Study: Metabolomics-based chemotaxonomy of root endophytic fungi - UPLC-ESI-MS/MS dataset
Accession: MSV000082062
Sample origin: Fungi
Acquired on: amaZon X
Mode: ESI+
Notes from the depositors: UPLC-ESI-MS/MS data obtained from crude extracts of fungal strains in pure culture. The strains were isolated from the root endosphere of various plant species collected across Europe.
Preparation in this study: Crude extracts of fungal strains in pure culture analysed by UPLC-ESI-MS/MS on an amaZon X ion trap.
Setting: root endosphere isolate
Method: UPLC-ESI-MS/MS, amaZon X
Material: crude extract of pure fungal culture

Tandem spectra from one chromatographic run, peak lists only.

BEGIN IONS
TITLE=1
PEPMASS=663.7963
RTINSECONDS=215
607.3474 999
551.2179 791
552.2246 365
608.2898 287
495.0902 280
496.1289 235
607.9265 95
655.6470 91
615.8408 77
340.9906 66
626.9860 62
604.8666 59
541.6155 56
615.4282 55
470.0525 50
459.9505 48
634.8030 48
646.6235 47
645.2640 47
633.9930 47
647.3845 45
433.8341 45
297.0530 42
526.9910 41
315.9596 37
333.8353 34
625.5250 34
390.1164 34
614.8732 32
628.8341 31
606.4600 31
551.7451 30
516.0890 30
613.5225 28
609.6207 28
552.9592 27
END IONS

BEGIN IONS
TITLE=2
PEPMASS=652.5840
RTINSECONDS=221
440.0184 999
244.0263 749
440.9852 127
244.9790 112
409.1031 66
410.0815 54
393.6781 47
562.9907 42
577.1351 38
599.9280 37
227.8035 33
441.1656 32
633.0280 32
294.0248 31
647.6530 31
422.9907 30
524.0765 29
489.9361 29
592.0844 27
423.8992 26
226.9661 26
584.6783 26
476.8654 26
263.9281 24
319.9337 23
452.9597 23
353.3060 21
381.0871 21
571.7404 21
634.1796 20
436.4657 19
632.4318 19
506.1779 18
266.9588 18
397.1473 18
355.2120 18
END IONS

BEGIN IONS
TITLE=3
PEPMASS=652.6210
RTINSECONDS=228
440.0136 999
243.9932 538
633.0266 478
356.0845 357
624.5100 338
604.7406 312
633.9684 300
530.4283 294
591.1785 276
522.0844 272
587.9410 253
279.8344 240
370.3030 237
425.8112 233
635.2343 231
281.8340 215
604.0663 181
313.8059 174
613.7717 163
631.2100 159
512.5620 157
590.1152 155
233.9594 153
632.2798 153
632.4352 141
508.9280 124
411.9915 117
570.9600 114
606.2749 114
606.9641 107
307.9902 107
551.0840 106
321.9943 105
537.8655 99
533.1779 95
563.9642 91
END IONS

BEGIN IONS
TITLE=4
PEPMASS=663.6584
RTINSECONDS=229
551.2352 999
607.3343 866
608.2784 319
552.2427 294
496.1266 256
495.0540 192
495.2293 116
559.2674 68
551.5223 65
556.5380 60
552.4321 51
624.9294 47
568.0247 43
536.8977 42
440.0227 41
336.1159 41
265.9279 40
549.3228 36
638.4907 34
645.9985 33
333.2858 31
601.5986 29
643.5452 28
582.0845 28
333.8002 27
645.5237 27
204.1466 27
607.8350 26
620.9237 24
558.2404 22
489.1468 22
315.9592 22
561.8030 22
589.7721 21
481.7732 20
588.2722 20
END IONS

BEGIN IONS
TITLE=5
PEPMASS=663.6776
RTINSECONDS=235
551.2112 999
607.2965 912
552.1919 383
608.2429 377
495.0980 309
496.1576 124
625.9620 93
543.3030 62
551.5261 49
526.8654 48
581.9290 44
602.9905 41
600.2852 40
627.9282 39
339.2097 38
617.7098 37
617.9498 35
264.8656 34
645.4609 34
615.9916 33
618.1556 33
492.0539 33
331.9815 32
573.0865 29
644.5226 29
642.9789 27
529.8970 26
406.1781 25
606.3347 24
607.8708 24
294.8340 22
496.4463 21
538.8965 20
454.9278 20
661.0546 20
619.0449 20
END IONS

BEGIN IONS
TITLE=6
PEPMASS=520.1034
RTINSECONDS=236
500.0961 999
503.1284 899
444.0618 665
501.1048 502
459.7718 486
501.9276 436
499.5848 416
500.4268 396
397.9594 270
502.8653 243
504.1500 237
484.5563 234
471.7902 214
507.1473 209
413.0630 203
327.3978 189
461.3341 187
473.0845 185
425.9594 183
473.9353 176
458.8653 173
361.9279 157
503.9590 152
457.3398 151
404.1676 150
459.0587 146
498.1890 146
465.3341 144
215.0535 139
457.0215 137
428.9907 132
340.9284 131
511.8674 120
312.9930 113
265.1462 110
326.9902 109
END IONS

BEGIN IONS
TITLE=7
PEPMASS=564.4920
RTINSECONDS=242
547.1782 999
548.1913 435
545.9653 295
307.9911 154
533.9943 143
278.9592 137
543.8036 133
308.9295 128
491.1044 114
503.0845 112
543.0842 110
396.0842 108
504.1963 107
464.1155 105
419.7717 105
430.9593 99
384.0553 85
438.8214 82
526.0898 72
532.8677 66
545.1156 65
489.1155 59
526.6136 57
190.8498 56
500.0974 55
522.7100 53
389.9905 51
183.9281 49
340.0530 48
409.1467 48
298.9594 45
412.3963 45
327.0840 44
445.9614 43
402.3163 41
413.0330 39
END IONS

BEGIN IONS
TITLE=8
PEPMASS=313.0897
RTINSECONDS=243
240.0052 999
252.8968 400
145.1110 320
110.9595 303
196.0530 246
109.0436 227
180.8657 201
END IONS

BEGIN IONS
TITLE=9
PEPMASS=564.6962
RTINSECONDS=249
547.1987 999
548.2976 588
545.0573 408
369.0146 338
547.9371 303
546.0099 295
409.0558 248
524.8971 245
204.9905 227
516.9947 200
546.2554 183
446.0533 168
526.3706 167
235.8966 150
562.7949 148
454.5217 145
319.8654 144
529.1161 142
352.9229 142
279.1176 137
385.8033 134
400.8972 131
298.2716 125
348.8344 124
429.2402 119
322.0219 114
506.1484 110
502.0220 108
537.0557 102
261.9283 99
544.5540 99
488.8967 98
245.0532 93
225.9901 92
546.7399 89
307.9595 80
END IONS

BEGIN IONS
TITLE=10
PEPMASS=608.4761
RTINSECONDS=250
591.2268 999
589.1459 237
592.1909 151
588.0083 117
591.5150 115
590.2590 105
545.9955 103
546.2092 81
529.8364 77
546.9608 73
495.0588 67
502.9611 65
519.9280 64
550.8665 59
323.9614 56
553.0535 56
371.2406 56
568.2407 53
459.0531 53
363.8620 52
552.3450 50
448.0857 50
437.9905 50
444.1837 48
458.3359 48
428.9909 48
561.8651 48
335.9908 44
475.3338 44
333.0529 43
560.7388 41
509.2411 41
589.8250 40
380.8359 40
471.9275 39
422.9600 39
END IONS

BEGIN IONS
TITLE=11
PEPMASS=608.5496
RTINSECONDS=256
495.2416 999
401.7404 772
545.4919 758
590.9758 588
533.3342 556
570.0220 509
356.1793 506
538.4319 490
587.8966 459
473.1906 455
408.0532 448
410.8419 387
548.0786 383
475.0844 368
590.4242 362
320.9592 354
327.1469 349
592.3049 328
336.0221 327
556.1113 303
516.0221 300
469.0225 299
408.8348 287
471.9197 282
409.7937 275
244.7998 274
246.7409 262
515.0831 262
543.7424 247
509.0223 245
536.8654 240
593.1780 239
313.0221 228
562.0543 228
421.9902 227
588.8651 225
END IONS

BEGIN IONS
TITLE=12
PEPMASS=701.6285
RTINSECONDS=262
683.3972 999
588.2754 772
475.1273 595
684.4639 474
362.0161 443
570.2466 292
589.2776 221
380.0507 201
344.0877 190
457.0813 172
476.1283 154
683.6432 137
685.3336 121
570.4276 121
501.0726 101
457.2519 99
494.2523 99
571.2535 93
699.5139 93
363.0784 86
493.3172 80
666.2173 78
545.4208 73
360.0773 68
459.1693 67
458.1705 67
485.1270 65
682.8769 60
249.0890 59
682.2913 57
487.8900 56
662.9808 54
626.1501 49
547.2466 48
671.2411 47
655.1582 46
END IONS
